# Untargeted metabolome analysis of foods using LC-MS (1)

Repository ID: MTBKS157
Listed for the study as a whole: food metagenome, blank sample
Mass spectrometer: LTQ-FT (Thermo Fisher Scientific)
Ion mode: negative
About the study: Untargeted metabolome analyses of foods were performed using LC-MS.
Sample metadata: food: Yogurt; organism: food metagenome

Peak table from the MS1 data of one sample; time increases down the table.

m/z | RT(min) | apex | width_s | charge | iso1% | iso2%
1083.497 | 53.43 | 6.9e3 | 15 | 1 | 64 | 25
1099.461 | 53.48 | 1.2e4 | 15 | 1 | 44 | 36
1418.784 | 53.53 | 2.9e4 | 18 | 2 | 211 | -
1395.780 | 53.53 | 1.7e4 | 18 | 2 | 154 | -
1208.601 | 53.79 | 2.7e4 | 16 | 1 | 69 | 23
321.044 | 53.94 | 9.3e3 | 26 | 1 | 15 | -
351.091 | 54.57 | 1.6e4 | 25 | 1 | 16 | 3
1453.290 | 54.69 | 1.0e4 | 18 | 2 | 184 | -
425.203 | 54.69 | 6.1e3 | 18 | 1 | 18 | -
789.357 | 55.05 | 7.7e3 | 18 | 1 | 39 | 7
1008.552 | 56.43 | 2.3e4 | 20 | 1 | 58 | 14
735.371 | 57.04 | 6.4e3 | 20 | 1 | 42 | 7
514.284 | 57.60 | 2.5e4 | 20 | 1 | 23 | 4
275.168 | 66.42 | 6.7e3 | 46 | 1 | 14 | -
373.133 | 68.24 | 8.1e3 | 20 | 1 | 17 | -
453.286 | 68.68 | 2.6e4 | 20 | 1 | 25 | 3
599.320 | 69.06 | 1.3e4 | 166 | - | - | -
289.184 | 70.61 | 8.4e3 | 53 | 1 | 15 | -
448.307 | 71.27 | 6.6e3 | 20 | 1 | 19 | -
252.075 | 72.74 | 9.5e3 | 13 | - | - | -
613.806 | 72.98 | 1.0e4 | 16 | - | - | -
789.176 | 72.98 | 7.0e3 | 17 | - | - | -
424.928 | 73.02 | 7.3e3 | 18 | - | - | -
394.573 | 73.02 | 6.9e3 | 26 | - | - | -
628.014 | 73.06 | 2.9e4 | 20 | 1 | 34 | 52
603.074 | 73.06 | 1.3e4 | 13 | - | - | -
1058.222 | 73.06 | 1.1e4 | 23 | 1 | 72 | -
613.783 | 73.09 | 1.2e4 | 23 | - | - | -
690.496 | 73.09 | 1.1e4 | 16 | - | - | -
287.048 | 73.09 | 1.1e4 | 36 | 1 | 14 | 40
297.077 | 73.09 | 1.0e4 | 23 | 1 | 18 | -
789.135 | 73.09 | 8.9e3 | 13 | - | - | -
552.405 | 73.09 | 8.3e3 | 23 | - | - | -
552.413 | 73.13 | 7.0e3 | 26 | - | - | -
394.584 | 73.13 | 6.4e3 | 23 | - | - | -
613.814 | 73.13 | 6.0e3 | 11 | - | - | -
562.955 | 73.17 | 1.5e4 | 33 | - | - | -
614.744 | 73.17 | 1.3e4 | 33 | - | - | -
612.650 | 73.17 | 1.2e4 | 31 | - | - | -
962.255 | 73.17 | 1.2e4 | 33 | - | - | -
519.214 | 73.17 | 1.2e4 | 33 | 1 | 35 | -
516.976 | 73.17 | 1.1e4 | 33 | - | - | -
967.430 | 73.17 | 1.1e4 | 33 | - | - | -
613.792 | 73.17 | 1.1e4 | 20 | - | - | -
748.649 | 73.17 | 1.1e4 | 31 | - | - | -
251.066 | 73.17 | 1.0e4 | 11 | - | - | -
562.076 | 73.17 | 1.0e4 | 28 | - | - | -
251.067 | 73.17 | 1.0e4 | 25 | - | - | -
560.325 | 73.17 | 1.0e4 | 33 | - | - | -
747.095 | 73.17 | 9.9e3 | 28 | - | - | -
789.150 | 73.17 | 9.3e3 | 31 | - | - | -
959.688 | 73.17 | 9.1e3 | 33 | - | - | -
481.136 | 73.17 | 8.5e3 | 33 | - | - | -
563.837 | 73.17 | 7.6e3 | 33 | - | - | -
610.571 | 73.17 | 7.1e3 | 31 | - | - | -
1380.997 | 73.17 | 6.9e3 | 31 | - | - | -
846.078 | 73.17 | 6.6e3 | 28 | - | - | -
520.717 | 73.17 | 6.1e3 | 28 | - | - | -
559.454 | 73.17 | 6.1e3 | 28 | - | - | -
424.935 | 73.17 | 6.0e3 | 20 | - | - | -
843.104 | 73.20 | 1.7e4 | 28 | - | - | -
750.210 | 73.20 | 1.5e4 | 28 | - | - | -
690.510 | 73.20 | 1.3e4 | 26 | - | - | -
517.720 | 73.20 | 1.3e4 | 31 | - | - | -
964.835 | 73.20 | 1.2e4 | 33 | - | - | -
561.199 | 73.20 | 1.1e4 | 28 | - | - | -
677.026 | 73.20 | 9.4e3 | 33 | - | - | -
1127.650 | 73.20 | 8.8e3 | 31 | - | - | -
673.226 | 73.20 | 8.6e3 | 31 | - | - | -
839.171 | 73.20 | 8.4e3 | 28 | - | - | -
847.074 | 73.20 | 8.1e3 | 33 | - | - | -
675.755 | 73.20 | 7.9e3 | 33 | - | - | -
518.466 | 73.20 | 7.9e3 | 31 | - | - | -
552.419 | 73.20 | 7.4e3 | 16 | - | - | -
613.695 | 73.20 | 7.3e3 | 28 | - | - | -
518.840 | 73.20 | 6.8e3 | 33 | - | - | -
1125.885 | 73.20 | 6.7e3 | 33 | - | - | -
424.940 | 73.20 | 6.6e3 | 21 | - | - | -
293.176 | 73.20 | 6.3e3 | 18 | - | - | -
644.077 | 73.20 | 6.0e3 | 23 | - | - | -
613.801 | 73.24 | 1.2e4 | 18 | - | - | -
1124.126 | 73.24 | 9.9e3 | 33 | - | - | -
1120.625 | 73.24 | 9.8e3 | 33 | - | - | -
789.165 | 73.24 | 9.3e3 | 23 | - | - | -
552.427 | 73.24 | 8.5e3 | 21 | - | - | -
330.980 | 73.24 | 8.1e3 | 39 | - | - | -
1122.373 | 73.24 | 8.0e3 | 31 | - | - | -
394.593 | 73.24 | 6.3e3 | 11 | - | - | -
1381.024 | 73.24 | 6.1e3 | 20 | - | - | -
629.018 | 73.36 | 8.3e3 | 18 | - | - | -
847.114 | 73.36 | 7.1e3 | 10 | - | - | -
251.071 | 74.34 | 3.6e4 | 18 | - | - | -
303.200 | 74.80 | 9.5e3 | 53 | 1 | 16 | -
447.134 | 76.26 | 1.3e4 | 35 | 1 | 19 | -
401.164 | 78.30 | 6.1e3 | 16 | - | - | -
401.164 | 78.57 | 1.1e4 | 29 | 1 | 20 | 5
317.215 | 79.04 | 8.7e3 | 60 | 1 | 19 | 4
380.977 | 80.38 | 1.5e4 | 46 | 1 | 8 | -
449.195 | 81.31 | 7.4e3 | 50 | - | - | -
315.254 | 83.23 | 5.8e3 | 26 | 1 | 21 | -
784.448 | 83.72 | 7.1e3 | 15 | 1 | 42 | 53
804.415 | 84.19 | 9.5e3 | 33 | 1 | 39 | 10
357.247 | 84.96 | 6.5e3 | 254 | - | - | -
478.294 | 86.19 | 9.1e3 | 30 | 1 | 21 | -
430.973 | 87.35 | 2.5e4 | 56 | - | - | -
478.294 | 88.23 | 6.2e3 | 33 | 1 | 21 | -
385.169 | 88.73 | 6.8e3 | 20 | 1 | 20 | -
385.169 | 89.61 | 2.3e4 | 50 | 1 | 18 | 2
297.244 | 90.06 | 1.0e4 | 40 | 1 | 19 | -
359.262 | 91.56 | 7.4e3 | 48 | 1 | 21 | -
784.449 | 92.07 | 6.7e3 | 13 | 1 | 42 | 51
544.967 | 94.73 | 7.7e3 | 68 | 1 | 10 | -
480.970 | 94.79 | 3.8e4 | 75 | 1 | 9 | -
271.228 | 95.29 | 6.5e3 | 196 | - | - | -
299.259 | 96.02 | 1.2e4 | 71 | - | - | -
271.228 | 96.92 | 2.8e4 | 41 | 1 | 14 | -
299.259 | 98.68 | 7.4e3 | 37 | - | - | -
407.266 | 98.90 | 9.6e3 | 315 | - | - | -
265.148 | 99.08 | 1.5e4 | 27 | - | - | -
299.259 | 99.30 | 9.0e3 | 31 | - | - | -
315.254 | 100.08 | 8.3e3 | 39 | - | - | -
265.148 | 100.17 | 4.0e4 | 20 | 1 | 10 | 4
299.259 | 100.17 | 1.7e4 | 53 | - | - | -
297.153 | 100.17 | 1.4e4 | 136 | 1 | 19 | -
397.255 | 100.17 | 8.6e3 | 11 | - | - | -
339.236 | 100.22 | 6.7e3 | 31 | - | - | -
315.254 | 100.45 | 1.2e4 | 22 | - | - | -
271.228 | 100.45 | 8.1e3 | 22 | 1 | 17 | -
461.235 | 100.45 | 6.9e3 | 51 | 1 | 21 | -
443.224 | 100.49 | 1.6e4 | 49 | - | - | -
407.266 | 100.54 | 2.2e4 | 58 | - | - | -
786.446 | 100.54 | 1.0e4 | 170 | - | - | -
399.252 | 100.54 | 6.9e3 | 197 | 1 | 21 | -
411.234 | 100.62 | 1.1e4 | 164 | 1 | 22 | 34
285.244 | 100.62 | 7.0e3 | 35 | 1 | 26 | -
475.214 | 100.62 | 6.9e3 | 51 | - | - | -
429.245 | 100.67 | 1.8e4 | 62 | - | - | -
315.254 | 100.76 | 1.6e4 | 19 | - | - | -
253.254 | 100.80 | 9.6e3 | 49 | - | - | -
677.550 | 100.80 | 8.6e3 | 51 | - | - | -
444.246 | 100.80 | 6.7e3 | 32 | - | - | -
454.274 | 100.85 | 7.0e3 | 35 | - | - | -
413.201 | 100.89 | 7.5e3 | 38 | 1 | 23 | -
311.169 | 100.94 | 1.9e4 | 146 | 1 | 20 | -
467.233 | 100.94 | 8.0e3 | 228 | - | - | -
339.200 | 100.94 | 7.2e3 | 137 | - | - | -
325.185 | 100.98 | 1.3e4 | 193 | - | - | -
709.540 | 100.98 | 6.9e3 | 32 | - | - | -
613.806 | 100.98 | 5.8e3 | 18 | - | - | -
454.275 | 101.03 | 7.8e3 | 24 | 1 | 10 | -
339.236 | 101.03 | 7.2e3 | 37 | 1 | 22 | -
297.244 | 101.07 | 3.6e4 | 35 | 1 | 15 | -
315.254 | 101.07 | 2.7e4 | 32 | - | - | -
457.227 | 101.07 | 7.6e3 | 32 | - | - | -
594.964 | 101.20 | 2.7e4 | 56 | - | - | -
530.968 | 101.25 | 3.2e4 | 54 | 1 | 10 | -
471.333 | 101.47 | 6.7e3 | 16 | 1 | 24 | -
339.236 | 101.56 | 6.3e3 | 35 | - | - | -
253.254 | 101.61 | 3.2e4 | 24 | - | - | -
454.275 | 101.65 | 8.3e3 | 30 | 1 | 17 | -
691.520 | 101.70 | 6.9e3 | 64 | 1 | 54 | -
297.244 | 101.74 | 2.4e4 | 16 | - | - | -
253.254 | 101.79 | 3.9e4 | 16 | 1 | 15 | -
445.240 | 101.79 | 2.0e4 | 94 | 1 | 17 | -
429.245 | 101.79 | 1.5e4 | 83 | - | - | -
723.528 | 101.83 | 3.7e4 | 27 | 1 | 35 | 8
784.450 | 101.83 | 1.8e4 | 173 | 1 | 40 | 4
454.275 | 102.01 | 8.6e3 | 19 | - | - | -
425.240 | 102.06 | 7.2e3 | 73 | - | - | -
585.365 | 102.28 | 6.2e3 | 16 | 1 | 26 | -
675.525 | 102.41 | 7.9e3 | 38 | - | - | -
454.275 | 102.50 | 1.1e4 | 30 | - | - | -
661.545 | 102.59 | 2.7e4 | 27 | 1 | 28 | 7
343.268 | 102.64 | 6.6e3 | 170 | - | - | -
397.255 | 102.77 | 2.2e4 | 175 | - | - | -
454.275 | 102.77 | 1.0e4 | 16 | - | - | -
445.240 | 103.00 | 2.7e4 | 87 | - | - | -
575.322 | 103.09 | 7.0e3 | 229 | 1 | 24 | -
454.275 | 103.37 | 1.1e4 | 39 | 1 | 11 | -
573.325 | 103.74 | 1.8e4 | 221 | - | - | -
679.548 | 103.93 | 1.3e4 | 154 | - | - | -
311.169 | 103.93 | 1.1e4 | 26 | - | - | -
678.554 | 103.98 | 1.4e4 | 143 | - | - | -
517.262 | 104.03 | 6.1e3 | 221 | - | - | -
311.169 | 104.27 | 1.1e4 | 29 | - | - | -
794.479 | 104.36 | 6.2e3 | 219 | 1 | 44 | -
677.551 | 104.41 | 3.7e4 | 151 | - | - | -
327.254 | 104.84 | 1.2e4 | 14 | 1 | 19 | -
687.579 | 104.89 | 3.7e4 | 74 | - | - | -
709.541 | 104.89 | 1.1e4 | 20 | 1 | 39 | -
804.507 | 104.89 | 1.0e4 | 25 | 1 | 41 | 10
519.337 | 104.89 | 1.0e4 | 189 | 1 | 29 | 13
447.297 | 104.89 | 7.9e3 | 23 | - | - | -
311.169 | 104.93 | 1.4e4 | 25 | - | - | -
501.285 | 104.93 | 6.5e3 | 173 | 1 | 18 | -
772.655 | 105.17 | 4.1e4 | 12 | 1 | 33 | -
700.650 | 105.17 | 3.9e4 | 12 | 1 | 13 | 9
408.789 | 105.17 | 2.4e4 | 15 | - | - | -
846.580 | 105.17 | 2.3e4 | 12 | 1 | 16 | 15
625.642 | 105.17 | 2.1e4 | 12 | 1 | 32 | -
626.740 | 105.17 | 2.1e4 | 10 | 1 | 14 | 13
335.862 | 105.17 | 2.0e4 | 18 | 1 | 12 | 83
1066.512 | 105.17 | 1.9e4 | 12 | 1 | 32 | 33
364.799 | 105.17 | 1.8e4 | 12 | - | - | -
918.586 | 105.17 | 1.7e4 | 10 | 1 | 58 | -
771.572 | 105.17 | 1.7e4 | 10 | 1 | 23 | 16
978.478 | 105.17 | 1.7e4 | 12 | 1 | 39 | 15
483.789 | 105.17 | 1.6e4 | 12 | - | - | -
552.724 | 105.17 | 1.3e4 | 15 | - | - | -
480.810 | 105.17 | 1.3e4 | 10 | - | - | -
1103.374 | 105.17 | 1.2e4 | 12 | 1 | 45 | 38
1212.444 | 105.17 | 1.2e4 | 12 | 1 | 37 | 25
698.654 | 105.17 | 1.2e4 | 12 | - | - | -
334.880 | 105.17 | 1.1e4 | 10 | - | - | -
479.711 | 105.17 | 1.1e4 | 14 | 1 | 17 | -
1124.409 | 105.17 | 1.1e4 | 10 | 1 | 44 | -
262.858 | 105.17 | 1.0e4 | 15 | - | - | -
699.642 | 105.17 | 1.0e4 | 10 | - | - | -
992.512 | 105.17 | 1.0e4 | 12 | 1 | 35 | -
624.729 | 105.17 | 9.6e3 | 12 | 1 | 40 | -
632.715 | 105.17 | 9.3e3 | 12 | - | - | -
957.443 | 105.17 | 9.1e3 | 10 | - | - | -
609.647 | 105.17 | 9.1e3 | 12 | - | - | -
1120.624 | 105.17 | 8.9e3 | 12 | - | - | -
843.502 | 105.17 | 8.4e3 | 12 | 1 | 44 | -
1124.127 | 105.17 | 7.8e3 | 12 | - | - | -
885.513 | 105.17 | 7.8e3 | 12 | 1 | 51 | 30
1064.516 | 105.17 | 7.6e3 | 12 | 1 | 75 | -
989.434 | 105.17 | 7.2e3 | 9 | 1 | 42 | -
486.785 | 105.17 | 6.9e3 | 12 | - | - | -
844.585 | 105.17 | 6.8e3 | 12 | 2 | 69 | -
1358.375 | 105.17 | 6.7e3 | 10 | - | - | -
976.482 | 105.17 | 6.7e3 | 12 | 1 | 60 | -
540.959 | 105.17 | 6.5e3 | 10 | - | - | -
624.745 | 105.17 | 6.5e3 | 6 | - | - | -
769.576 | 105.17 | 6.2e3 | 10 | 1 | 28 | -
618.690 | 105.17 | 6.1e3 | 12 | - | - | -
1127.654 | 105.17 | 6.1e3 | 12 | - | - | -
1031.445 | 105.17 | 6.1e3 | 12 | - | - | -
832.547 | 105.17 | 6.1e3 | 12 | - | - | -
917.503 | 105.17 | 6.0e3 | 10 | - | - | -
1122.373 | 105.17 | 5.9e3 | 18 | - | - | -
918.510 | 105.17 | 5.9e3 | 12 | - | - | -
586.709 | 105.17 | 5.9e3 | 15 | - | - | -
681.576 | 105.17 | 5.9e3 | 6 | - | - | -
843.104 | 105.20 | 1.6e4 | 12 | - | - | -
562.956 | 105.20 | 1.5e4 | 12 | - | - | -
962.254 | 105.20 | 1.4e4 | 12 | - | - | -
614.745 | 105.20 | 1.3e4 | 12 | - | - | -
964.836 | 105.20 | 1.3e4 | 18 | - | - | -
517.720 | 105.20 | 1.3e4 | 12 | - | - | -
750.211 | 105.20 | 1.2e4 | 12 | - | - | -
519.215 | 105.20 | 1.2e4 | 12 | 1 | 31 | 19
516.975 | 105.20 | 1.2e4 | 12 | - | - | -
612.650 | 105.20 | 1.1e4 | 12 | - | - | -
562.076 | 105.20 | 1.1e4 | 12 | - | - | -
967.432 | 105.20 | 1.1e4 | 18 | - | - | -
560.324 | 105.20 | 1.1e4 | 9 | - | - | -
959.687 | 105.20 | 1.0e4 | 18 | - | - | -
748.649 | 105.20 | 1.0e4 | 9 | - | - | -
561.198 | 105.20 | 1.0e4 | 18 | - | - | -
690.534 | 105.20 | 9.9e3 | 12 | - | - | -
677.028 | 105.20 | 8.7e3 | 18 | - | - | -
481.136 | 105.20 | 8.6e3 | 12 | - | - | -
747.093 | 105.20 | 8.5e3 | 18 | - | - | -
552.413 | 105.20 | 8.5e3 | 14 | - | - | -
673.225 | 105.20 | 8.4e3 | 18 | - | - | -
424.936 | 105.20 | 8.2e3 | 18 | - | - | -
563.839 | 105.20 | 7.9e3 | 9 | - | - | -
675.755 | 105.20 | 7.7e3 | 18 | - | - | -
394.584 | 105.20 | 7.5e3 | 12 | - | - | -
789.178 | 105.20 | 7.1e3 | 12 | - | - | -
518.840 | 105.20 | 7.1e3 | 18 | - | - | -
518.466 | 105.20 | 6.8e3 | 12 | 2 | 37 | -
326.830 | 105.20 | 6.8e3 | 14 | - | - | -
610.569 | 105.20 | 6.7e3 | 12 | - | - | -
613.696 | 105.20 | 6.7e3 | 15 | - | - | -
697.571 | 105.20 | 6.5e3 | 14 | - | - | -
846.081 | 105.20 | 6.4e3 | 12 | - | - | -
839.169 | 105.20 | 6.3e3 | 12 | - | - | -
483.725 | 105.20 | 6.0e3 | 9 | - | - | -
483.075 | 105.20 | 5.9e3 | 12 | - | - | -
190.929 | 105.24 | 3.5e4 | 10 | - | - | -
613.807 | 105.24 | 5.9e3 | 12 | - | - | -
317.864 | 105.33 | 7.2e3 | 32 | - | - | -
690.542 | 105.33 | 6.0e3 | 27 | - | - | -
